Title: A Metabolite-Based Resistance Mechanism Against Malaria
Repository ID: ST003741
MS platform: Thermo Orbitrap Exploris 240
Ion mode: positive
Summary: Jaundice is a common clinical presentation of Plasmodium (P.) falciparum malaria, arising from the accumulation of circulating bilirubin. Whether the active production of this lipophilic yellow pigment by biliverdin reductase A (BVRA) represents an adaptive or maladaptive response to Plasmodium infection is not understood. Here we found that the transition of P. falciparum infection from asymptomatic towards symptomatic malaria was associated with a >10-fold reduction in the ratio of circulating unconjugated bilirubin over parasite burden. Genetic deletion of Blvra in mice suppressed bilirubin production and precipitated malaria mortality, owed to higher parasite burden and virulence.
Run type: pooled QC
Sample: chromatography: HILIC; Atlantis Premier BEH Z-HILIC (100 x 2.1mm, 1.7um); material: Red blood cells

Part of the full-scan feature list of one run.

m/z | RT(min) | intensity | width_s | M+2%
885.4090 | 15.10 | 1.5e5 | 10 | -
846.6069 | 15.10 | 1.4e5 | 6 | -
896.8775 | 15.10 | 1.4e5 | 21 | -
688.6838 | 15.10 | 1.2e5 | 6 | -
886.4672 | 15.10 | 1.2e5 | 8 | -
795.9457 | 15.10 | 1.1e5 | 11 | -
795.0517 | 15.10 | 1.1e5 | 8 | -
350.0149 | 15.10 | 1.0e5 | 9 | -
125.9860 | 15.12 | 3.9e5 | 199 | -
797.5796 | 15.12 | 2.8e5 | 9 | -
839.2226 | 15.12 | 2.3e5 | 21 | -
800.0492 | 15.12 | 2.0e5 | 18 | -
759.7496 | 15.12 | 1.7e5 | 5 | -
723.2874 | 15.12 | 1.4e5 | 38 | -
885.6858 | 15.12 | 1.3e5 | 8 | -
794.3684 | 15.12 | 1.2e5 | 9 | -
798.7896 | 15.12 | 1.1e5 | 6 | -
886.2906 | 15.12 | 1.1e5 | 7 | -
721.4780 | 15.13 | 2.2e5 | 17 | -
885.5761 | 15.13 | 1.6e5 | 7 | -
74.0599 | 15.13 | 1.5e5 | 310 | -
892.7023 | 15.13 | 9.3e4 | 15 | -
796.0519 | 15.15 | 3.0e5 | 9 | -
850.1680 | 15.15 | 2.8e5 | 10 | -
896.5839 | 15.15 | 2.1e5 | 13 | -
794.2095 | 15.15 | 1.8e5 | 12 | -
857.1678 | 15.15 | 1.7e5 | 11 | -
688.6384 | 15.15 | 1.7e5 | 13 | -
760.1982 | 15.15 | 1.3e5 | 13 | -
845.9404 | 15.15 | 1.1e5 | 7 | -
723.4787 | 15.15 | 9.8e4 | 13 | -
760.1482 | 15.16 | 1.7e5 | 17 | -
894.2311 | 15.16 | 1.6e5 | 6 | -
688.4565 | 15.16 | 1.3e5 | 6 | -
858.3374 | 15.16 | 1.2e5 | 6 | -
795.8415 | 15.16 | 9.4e4 | 6 | -
114.0547 | 15.16 | 7.9e4 | 8 | -
167.0125 | 15.18 | 3.9e5 | 338 | -
837.8883 | 15.18 | 1.3e5 | 16 | -
839.2776 | 15.18 | 1.1e5 | 6 | -
890.1761 | 15.19 | 1.7e5 | 24 | -
795.5255 | 15.19 | 1.4e5 | 15 | -
837.1080 | 15.19 | 1.2e5 | 37 | -
848.4426 | 15.19 | 1.1e5 | 11 | -
842.9987 | 15.19 | 1.1e5 | 7 | -
839.8336 | 15.19 | 1.0e5 | 8 | -
892.5265 | 15.19 | 9.1e4 | 9 | -
842.4429 | 15.21 | 2.6e5 | 6 | -
896.2893 | 15.21 | 2.1e5 | 10 | -
894.5227 | 15.21 | 1.8e5 | 8 | -
794.9467 | 15.21 | 1.6e5 | 39 | -
892.8205 | 15.21 | 1.6e5 | 13 | -
894.4671 | 15.21 | 1.4e5 | 10 | -
723.1447 | 15.21 | 1.3e5 | 12 | -
835.7733 | 15.21 | 1.1e5 | 5 | -
846.4403 | 15.21 | 1.0e5 | 9 | -
805.9516 | 15.21 | 9.1e4 | 6 | -
793.4715 | 15.21 | 7.3e4 | 5 | -
798.0005 | 15.23 | 2.7e5 | 20 | -
891.2944 | 15.23 | 2.0e5 | 35 | -
758.3991 | 15.23 | 1.2e5 | 14 | -
888.8799 | 15.23 | 1.2e5 | 16 | -
849.1070 | 15.23 | 1.1e5 | 5 | -
858.2264 | 15.23 | 9.1e4 | 14 | -
797.9483 | 15.24 | 3.6e5 | 6 | -
805.4225 | 15.24 | 2.2e5 | 6 | -
798.4200 | 15.24 | 1.6e5 | 10 | -
838.3857 | 15.24 | 1.3e5 | 5 | -
839.1081 | 15.26 | 3.2e5 | 11 | -
759.7015 | 15.26 | 2.1e5 | 17 | -
721.0487 | 15.26 | 2.1e5 | 22 | -
800.2604 | 15.26 | 2.0e5 | 21 | -
858.2817 | 15.26 | 1.8e5 | 7 | -
802.5237 | 15.26 | 1.4e5 | 12 | -
721.5249 | 15.26 | 1.3e5 | 10 | -
793.1579 | 15.26 | 1.1e5 | 6 | -
846.0512 | 15.26 | 1.1e5 | 8 | -
887.4097 | 15.27 | 2.3e5 | 9 | -
800.4197 | 15.27 | 1.5e5 | 5 | -
793.8393 | 15.27 | 1.5e5 | 9 | -
798.8416 | 15.27 | 1.1e5 | 20 | -
802.1027 | 15.27 | 1.1e5 | 11 | -
891.7051 | 15.29 | 2.0e5 | 10 | -
838.6092 | 15.29 | 1.9e5 | 18 | -
802.1561 | 15.29 | 1.3e5 | 7 | -
836.4412 | 15.29 | 1.3e5 | 7 | -
849.4436 | 15.29 | 1.1e5 | 8 | -
885.7418 | 15.29 | 1.1e5 | 17 | -
843.8338 | 15.30 | 4.6e5 | 7 | -
405.0088 | 15.30 | 3.4e5 | 10 | -
721.0960 | 15.30 | 2.6e5 | 8 | -
756.5501 | 15.30 | 2.1e5 | 9 | -
840.8894 | 15.30 | 2.1e5 | 22 | -
837.3879 | 15.30 | 1.9e5 | 8 | -
887.1733 | 15.30 | 1.8e5 | 17 | -
888.9983 | 15.30 | 1.1e5 | 17 | -
61.0395 | 15.30 | 7.4e4 | 155 | -
584.0880 | 15.32 | 6.1e5 | 9 | -
589.0433 | 15.32 | 1.8e5 | 9 | -
844.8851 | 15.32 | 1.8e5 | 13 | -
